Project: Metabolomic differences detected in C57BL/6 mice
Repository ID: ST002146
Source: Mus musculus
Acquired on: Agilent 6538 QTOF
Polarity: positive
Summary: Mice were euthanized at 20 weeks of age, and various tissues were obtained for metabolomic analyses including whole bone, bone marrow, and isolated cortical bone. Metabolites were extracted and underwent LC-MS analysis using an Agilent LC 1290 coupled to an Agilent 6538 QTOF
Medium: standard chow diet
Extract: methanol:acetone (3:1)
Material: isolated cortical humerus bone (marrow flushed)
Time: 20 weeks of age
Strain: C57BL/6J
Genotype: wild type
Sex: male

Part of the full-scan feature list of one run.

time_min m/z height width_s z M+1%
22.39 369.252 1.4e3 29 - -
22.39 301.895 1.2e3 45 - -
22.41 551.624 2.6e3 44 - -
22.41 208.886 1.3e3 15 - -
22.41 460.262 1.3e3 30 - -
22.43 438.194 2.3e3 14 - -
22.43 641.825 1.9e3 11 - -
22.43 767.773 1.3e3 18 - -
22.43 298.965 1.2e3 15 - -
22.43 631.802 1.2e3 23 - -
22.45 198.125 5.0e3 33 - -
22.45 449.352 1.5e3 98 - -
22.45 523.597 1.5e3 33 - -
22.45 668.610 1.2e3 40 - -
22.48 641.833 1.9e3 26 - -
22.48 353.910 1.7e3 40 - -
22.48 260.942 1.6e3 14 - -
22.48 410.854 1.6e3 16 - -
22.48 494.558 1.5e3 31 - -
22.50 550.620 5.8e3 46 - -
22.50 336.925 5.5e3 7 - -
22.50 447.901 3.8e3 16 - -
22.50 420.875 3.7e3 12 - -
22.50 289.119 2.8e3 53 - -
22.50 379.913 2.6e3 18 - -
22.50 311.923 2.6e3 48 - -
22.50 240.230 1.9e3 15 - -
22.50 430.382 1.6e3 41 - -
22.50 682.794 1.4e3 10 - -
22.50 298.022 1.2e3 15 - -
22.50 615.828 1.2e3 27 - -
22.52 369.880 2.0e3 35 - -
22.52 252.871 1.9e3 40 - -
22.55 437.190 6.9e3 12 - -
22.55 104.958 3.9e3 69 - -
22.55 437.867 2.9e3 35 - -
22.55 522.586 2.8e3 34 1 45
22.55 489.882 2.3e3 40 - -
22.55 215.119 2.1e3 16 - -
22.55 163.125 1.7e3 25 - -
22.55 668.844 1.7e3 11 - -
22.55 273.160 1.6e3 74 - -
22.55 804.829 1.4e3 7 - -
22.55 786.826 1.1e3 14 - -
22.57 162.996 2.8e3 18 - -
22.57 368.417 2.4e3 42 - -
22.57 282.277 2.2e3 22 - -
22.57 320.855 1.5e3 34 - -
22.57 872.804 1.3e3 14 - -
22.57 228.954 1.3e3 19 - -
22.57 750.783 1.2e3 16 - -
22.59 362.924 8.8e3 18 - -
22.59 298.971 1.6e3 11 - -
22.59 204.058 1.6e3 38 - -
22.59 394.883 1.5e3 12 - -
22.59 269.985 1.4e3 25 - -
22.59 190.155 1.4e3 12 - -
22.59 439.870 1.2e3 10 - -
22.59 185.887 1.1e3 50 - -
22.61 625.854 3.2e3 48 - -
22.61 379.907 3.1e3 11 - -
22.61 913.786 1.5e3 11 1 68
22.61 752.776 1.4e3 12 - -
22.64 573.840 2.4e3 59 - -
22.64 505.852 2.1e3 50 - -
22.64 708.504 1.8e3 54 - -
22.64 215.139 1.7e3 16 - -
22.64 326.373 1.6e3 8 - -
22.64 980.750 1.3e3 19 - -
22.64 860.745 1.2e3 74 - -
22.64 1117.738 1.2e3 30 - -
22.64 169.163 1.1e3 7 - -
22.66 217.103 9.3e3 11 - -
22.66 116.106 2.8e3 10 - -
22.66 583.873 2.8e3 79 - -
22.66 259.108 2.5e3 54 - -
22.66 812.820 1.8e3 10 - -
22.66 684.795 1.3e3 11 - -
22.66 971.735 1.2e3 53 - -
22.66 903.746 1.2e3 42 - -
22.66 862.786 1.1e3 26 - -
22.68 515.882 2.8e3 113 - -
22.68 709.819 2.5e3 26 - -
22.68 410.847 2.3e3 61 - -
22.68 761.829 1.8e3 61 - -
22.68 913.776 1.8e3 82 - -
22.68 332.325 1.8e3 42 - -
22.68 930.763 1.5e3 31 - -
22.68 887.777 1.4e3 23 - -
22.68 871.799 1.4e3 20 - -
22.68 1049.749 1.2e3 83 - -
22.68 888.756 1.2e3 34 - -
22.70 116.102 3.2e3 23 - -
22.70 719.843 2.9e3 84 - -
22.70 651.855 2.5e3 119 - -
22.70 394.876 2.2e3 42 - -
22.70 845.787 2.1e3 53 - -
22.70 705.573 2.0e3 52 - -
22.70 188.141 1.4e3 10 - -
22.70 478.838 1.4e3 93 - -
22.70 736.840 1.2e3 22 - -
22.70 610.910 1.2e3 29 - -
22.73 218.915 7.7e3 101 - -
22.73 176.062 4.8e3 30 - -
22.73 556.856 4.5e3 16 - -
22.73 744.839 4.0e3 23 - -
22.73 787.831 2.9e3 104 - -
22.73 557.874 2.6e3 30 - -
22.73 855.819 2.5e3 97 - -
22.73 693.843 2.4e3 50 - -
22.73 354.886 2.2e3 20 - -
22.73 421.896 2.1e3 34 - -
22.73 206.890 2.1e3 65 - -
22.73 734.812 1.7e3 33 - -
22.73 981.767 1.4e3 52 - -
22.73 954.738 1.2e3 27 - -
22.73 369.292 1.2e3 14 - -
22.75 404.905 6.0e3 26 - -
22.75 777.799 2.2e3 64 - -
22.75 750.783 2.2e3 37 - -
22.75 109.081 2.1e3 53 - -
22.75 718.845 1.7e3 38 - -
22.75 668.853 1.4e3 30 - -
22.75 652.894 1.4e3 25 - -
22.75 169.168 1.3e3 29 - -
22.75 980.763 1.3e3 33 - -
22.75 228.949 1.1e3 11 - -
22.75 507.316 1.1e3 12 - -
22.77 702.859 5.2e3 15 - -
22.77 682.794 1.8e3 12 - -
22.77 614.810 1.6e3 67 - -
22.77 214.248 1.5e3 23 - -
22.77 804.829 1.3e3 11 - -
22.77 776.790 1.2e3 22 - -
22.77 609.871 1.2e3 46 - -
22.77 940.805 1.2e3 23 - -
22.77 105.107 1.1e3 14 - -
22.79 829.814 1.5e3 11 - -
22.79 240.230 1.4e3 10 - -
22.79 190.918 1.2e3 22 - -
22.79 1100.756 1.2e3 20 - -
22.79 1064.708 1.1e3 22 - -
22.82 336.918 7.7e3 26 - -
22.82 203.061 1.5e3 19 - -
22.84 296.289 2.3e3 8 - -
22.84 557.866 1.8e3 33 - -
22.84 708.800 1.6e3 23 - -
22.84 369.252 1.5e3 14 - -
22.84 616.804 1.2e3 27 - -
22.84 887.761 1.2e3 42 - -
22.86 447.901 3.3e3 16 - -
22.86 116.106 2.7e3 7 - -
22.86 641.825 2.1e3 54 - -
22.86 206.890 2.1e3 65 - -
22.86 163.130 1.8e3 15 - -
22.86 337.097 1.6e3 40 - -
22.86 298.340 1.4e3 30 - -
22.86 776.800 1.1e3 11 - -
22.89 709.819 2.5e3 35 - -
22.89 282.271 2.2e3 71 - -
22.89 269.991 1.8e3 19 - -
22.89 546.823 1.6e3 60 - -
22.89 199.125 1.2e3 40 - -
22.89 198.993 1.2e3 30 - -
22.91 437.190 3.8e3 16 - -
22.91 752.785 1.4e3 35 - -
22.91 165.135 1.3e3 19 - -
22.91 132.075 1.2e3 33 - -
22.93 420.875 6.5e3 19 - -
22.93 104.954 3.4e3 23 - -
22.93 128.952 1.5e3 59 - -
22.95 352.890 6.0e3 95 - -
22.95 162.996 4.5e3 12 - -
22.95 818.770 1.8e3 78 - -
22.95 406.944 1.6e3 50 - -
22.95 410.854 1.5e3 12 - -
22.95 355.272 1.4e3 8 - -
22.95 928.729 1.2e3 50 - -
22.95 326.870 1.2e3 23 - -
22.98 215.119 2.2e3 12 - -
22.98 682.803 1.9e3 14 1 35
23.00 217.103 8.5e3 8 - -
23.00 404.912 5.3e3 16 - -
23.00 923.803 2.3e3 75 - -
23.00 379.913 2.1e3 67 - -
23.00 149.110 1.9e3 37 - -
23.02 284.907 2.5e3 120 - -
23.02 354.892 1.8e3 19 - -
23.02 252.965 1.5e3 26 - -
23.02 128.948 1.1e3 15 - -
23.04 462.862 2.1e3 74 - -
23.04 870.783 1.7e3 34 - -
23.04 954.745 1.5e3 42 - -
23.04 333.144 1.4e3 16 - -
23.04 291.116 1.3e3 16 - -
23.04 897.800 1.3e3 68 - -
23.04 650.852 1.2e3 22 - -
23.07 323.039 1.5e3 37 - -
23.07 343.216 1.3e3 19 - -
23.09 404.905 5.8e3 72 - -
